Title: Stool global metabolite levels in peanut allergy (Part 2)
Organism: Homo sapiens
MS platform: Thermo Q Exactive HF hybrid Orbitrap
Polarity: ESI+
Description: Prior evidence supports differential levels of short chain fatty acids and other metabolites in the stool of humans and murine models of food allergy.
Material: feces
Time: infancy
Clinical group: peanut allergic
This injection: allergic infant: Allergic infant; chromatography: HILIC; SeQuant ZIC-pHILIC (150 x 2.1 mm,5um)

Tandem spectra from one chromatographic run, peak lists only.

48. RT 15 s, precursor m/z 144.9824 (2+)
> 30 %: 62.9299	121.9665
5–30 %: 72.0816	128.1076	144.9825
≤ 5 %: 54.7413	55.4620	58.9307	70.6902	70.6946	71.9050	74.9749	75.0005	77.8271	77.8386	77.9381	78.2775	78.2948	78.3630	78.4649	81.8840	81.9780	85.5704	86.0974	94.0131	96.2191	103.9568	107.8677	121.7769	152.1393	159.0531

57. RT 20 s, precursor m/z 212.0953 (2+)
> 30 %: 212.0952
5–30 %: 58.0660
≤ 5 %: 64.4112	71.8446	72.0817	77.8286	77.9362	77.9576	78.2491	78.2995	78.3042	78.3251	81.7421	81.7677	81.8212	85.5610	85.5804	85.5858	85.6098	86.3576	88.0765	89.5491	89.5840	89.6107	90.0921	93.9043	93.9324	98.5677	99.4486	107.8696	108.8470	108.9474	123.0117	168.0691	180.6558	195.1132

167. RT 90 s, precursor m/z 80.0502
> 30 %: 80.0503
≤ 5 %: 53.0394

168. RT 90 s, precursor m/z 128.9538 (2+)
> 30 %: 128.9537
5–30 %: 62.9826
≤ 5 %: 58.9306	70.7809	70.7935	70.8479	73.4052	73.8935	77.0115	77.0883	77.1751	77.8160	77.9357	80.5792	80.5839	80.6100	84.2500	84.2690	84.2869	84.3141	84.3202	84.3478	86.3655	88.2560	88.2863	89.5702	92.5453	96.2159	96.9107	107.3337	107.8690	112.3854	113.5740	119.2566	119.4696

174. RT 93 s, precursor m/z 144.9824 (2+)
> 30 %: 62.9299	121.9665
5–30 %: 144.9821
≤ 5 %: 58.9335	76.4716	76.4970	77.9410	80.1178	83.5852	83.7292	83.7489	83.7742	83.8062	87.5388	101.1245	101.2021	103.9561	112.0559	112.3010	159.0596

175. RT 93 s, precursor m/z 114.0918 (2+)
> 30 %: 114.0918
5–30 %: 69.0706	79.0549
≤ 5 %: 54.8187	64.4146	72.0817	77.1761	80.3732	86.3592	88.2442	96.0813	130.2719

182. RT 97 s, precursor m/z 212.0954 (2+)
> 30 %: 212.0953
5–30 %: 58.0661
≤ 5 %: 59.0501	72.0816	80.3205	84.0054	84.1689	88.0765	90.0921	123.0117	168.0695

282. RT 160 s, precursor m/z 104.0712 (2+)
> 30 %: 57.0346	58.0661	67.8758	70.6915	70.7121	70.7330	73.6922	73.7165	73.7747	73.7803	73.7849	76.8805	76.9502	76.9553	76.9930	77.0162	77.0221	80.3645	80.4523	80.4770	80.4829	84.1003	84.1427	84.1599	84.1669	84.1822	86.0609	88.1427	88.1500	88.1562	92.3893	96.9413	96.9520	104.0716	112.8620	118.9472

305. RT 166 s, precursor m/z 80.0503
> 30 %: 80.0503
≤ 5 %: 53.0395

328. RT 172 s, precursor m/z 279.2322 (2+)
> 30 %: 67.0551	81.0707	95.0861	109.1016	279.2321
5–30 %: 55.0551	65.0396	69.0709	79.0550	83.0864	91.0550	93.0704	107.0862	121.1017	123.1172	135.1173	137.1326	149.0237	149.1326	151.1485	173.1331	187.1485	195.1391	209.1539	243.2122	261.2213
≤ 5 %: 133.1017	147.1169	159.1176	161.1329	163.1119	163.1483	167.0349	177.1281	181.1234	223.1690

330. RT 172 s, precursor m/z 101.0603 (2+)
> 30 %: 55.0551	101.0604
5–30 %: 59.0500	76.8053	83.0498
≤ 5 %: 58.9313	59.4155	64.4114	69.2461	70.5378	70.5638	70.6923	73.5509	73.5714	73.6313	73.6370	76.8122	76.8689	80.2651	83.9418	83.9549	84.0212	87.8914	87.9764	92.1840	96.6768	107.8687

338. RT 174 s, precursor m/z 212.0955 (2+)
> 30 %: 212.0952
≤ 5 %: 58.0660	59.0499	72.0816	74.3819	77.6482	77.6532	77.6649	81.1396	84.8640	84.8720	88.0765	88.8211	90.0919	93.1467	93.1528	97.7489	107.8763	123.0114	153.0571

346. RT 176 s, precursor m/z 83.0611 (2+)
> 30 %: 55.0551	83.0611
5–30 %: 54.1258	55.2766	60.8140	66.9435	70.7609	70.8230	70.8270	70.8727	73.7831	73.7877	73.8032	73.8424	73.8692	73.9419	77.0460	77.0768	77.0821	77.0879	77.1164	77.1211	77.1360	77.1727	80.4836	80.5514	88.2193

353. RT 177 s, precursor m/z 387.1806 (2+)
> 30 %: 105.0704
5–30 %: 79.0550	121.0651	387.1801
≤ 5 %: 91.0548	93.0705	95.0498	103.0548	119.0496

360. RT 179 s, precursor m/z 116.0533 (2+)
> 30 %: 59.9912	88.0223
5–30 %: 70.0661	116.0532

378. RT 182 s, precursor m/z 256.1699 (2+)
> 30 %: 198.1280	256.1696
5–30 %: 184.1122
≤ 5 %: 58.9299	80.3308	157.0887	189.0785	199.1360

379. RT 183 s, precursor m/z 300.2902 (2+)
> 30 %: 88.0764	91.0549	213.0911
5–30 %: 62.0609	119.0494	152.0621	165.0701
≤ 5 %: 57.0706	65.0395	70.0658	107.0495	142.0779	157.0651	169.0653	170.0727	283.2635

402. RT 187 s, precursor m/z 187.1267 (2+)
> 30 %: 88.0223	187.1268
5–30 %: 55.0552	83.0862	100.0762	114.0555

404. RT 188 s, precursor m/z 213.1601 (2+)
> 30 %: 88.0764	213.1600
5–30 %: 55.0551	70.0659	83.0862	91.0549	114.0557	119.0495	131.0819	137.0600	185.0967
≤ 5 %: 65.0394	70.0296	107.0496	152.0621	165.0712	167.0856	170.0727	195.0809

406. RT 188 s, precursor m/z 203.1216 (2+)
> 30 %: 116.0532	130.0324
5–30 %: 59.9911	86.0066	88.0221	203.1245
≤ 5 %: 187.0952

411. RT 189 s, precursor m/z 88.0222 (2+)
> 30 %: 88.0222
5–30 %: 56.0504	59.9912	70.0660	72.9989
≤ 5 %: 58.9290	61.0115	64.4087	71.9910	76.4983	80.3183	83.6121	84.2260	91.4658	91.6970	100.6693

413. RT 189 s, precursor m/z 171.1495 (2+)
> 30 %: 72.0452	89.0716	171.1494
5–30 %: 55.0551	83.0862
≤ 5 %: 76.3065	83.4044	106.2272	125.1076

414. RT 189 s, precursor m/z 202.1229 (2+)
> 30 %: 202.1228
5–30 %: 158.0973	174.1279	186.0916	187.0991
≤ 5 %: 58.0658	63.8319	64.4124	76.9073	77.0902	77.1585	80.5965	80.6264	84.0871	84.2290	84.2348	84.3154	84.3335	86.0971	91.0555	102.0051	107.8716	117.0578	121.7795	130.0185	130.0657	132.0803	144.0809	151.6582	163.5393	164.5488	167.2214	179.1803	189.4577	214.9175	216.8925

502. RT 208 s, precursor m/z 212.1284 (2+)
> 30 %: 124.0760	212.1282
5–30 %: 58.0660	72.0816	90.0920	96.0815	100.0761	123.0682	126.0919	138.0914	171.1499	194.1171
≤ 5 %: 59.0500	79.0551	81.0705	123.0111	166.1229	176.1080

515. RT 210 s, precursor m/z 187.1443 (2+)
> 30 %: 86.0971	128.1073	145.1337	187.1443
5–30 %: 69.0707	72.0452	72.0817	114.0917	131.1181	169.1337
≤ 5 %: 60.0452	114.0557

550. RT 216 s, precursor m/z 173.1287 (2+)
> 30 %: 72.0816	114.0917	131.1181	173.1286
5–30 %: 72.0452	100.0764	113.1077
≤ 5 %: 55.0552	60.0454	113.0713	155.1175

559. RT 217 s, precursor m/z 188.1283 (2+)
> 30 %: 86.0971	87.1004	129.1108	142.1228	146.1374
5–30 %: 69.0707	70.0741	86.0608	128.1073	145.1337	170.1370
≤ 5 %: 58.0662	60.0453	72.0452	72.0815	73.0486	74.0611	82.0659	100.0764	115.0952	132.1023	132.1215	170.0641

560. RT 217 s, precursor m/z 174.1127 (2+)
> 30 %: 86.0972	128.1073	132.1023
5–30 %: 72.0816	73.0850	114.0917	115.0953	131.1183	132.1215
≤ 5 %: 69.0708	72.0453	156.1022

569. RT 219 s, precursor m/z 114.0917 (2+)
> 30 %: 114.0918
5–30 %: 69.0707	79.0550
≤ 5 %: 55.0551	67.0551	68.0502	72.0815	86.0970	96.0814	97.0655

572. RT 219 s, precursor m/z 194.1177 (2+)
> 30 %: 107.0496	121.0651
5–30 %: 88.0763	91.0550	93.0708	103.0548	194.1172
≤ 5 %: 77.1000	84.2486	95.0499	105.0452
